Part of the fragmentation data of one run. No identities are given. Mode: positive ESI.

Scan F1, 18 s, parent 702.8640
# above 30% of base peak
226.9519 158.9643 90.9768
# 5-30%
362.9269
# below 5%
294.9394

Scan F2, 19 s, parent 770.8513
# above 30% of base peak
226.9519 158.9644 90.9768
# 5-30%
362.9268 430.9142

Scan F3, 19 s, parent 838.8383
# above 30% of base peak
226.9519 158.9643 90.9768
# 5-30%
362.9272 430.9143 294.9399

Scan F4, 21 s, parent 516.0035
# above 30% of base peak
176.0661
# 5-30%
312.0411 210.0174
# below 5%
146.0190

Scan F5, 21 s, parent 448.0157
# above 30% of base peak
176.0661
# 5-30%
227.0489 226.0455 312.0413
# below 5%
177.0697

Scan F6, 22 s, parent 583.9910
# above 30% of base peak
176.0661
# 5-30%
210.0185 312.0411 363.0959 146.0191 84.0810 210.0369
# below 5%
226.0455

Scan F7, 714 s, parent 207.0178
# above 30% of base peak
115.9642 133.9748
# 5-30%
184.0017 156.9908 165.9911 116.9720

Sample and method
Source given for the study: Bacteria
MS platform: Q Exactive
Study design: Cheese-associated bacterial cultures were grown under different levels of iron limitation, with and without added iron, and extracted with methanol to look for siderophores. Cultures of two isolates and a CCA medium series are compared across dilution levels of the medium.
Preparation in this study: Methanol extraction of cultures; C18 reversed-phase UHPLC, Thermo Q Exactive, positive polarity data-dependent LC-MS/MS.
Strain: JB182
Study: Cheese culture extracts 20190516
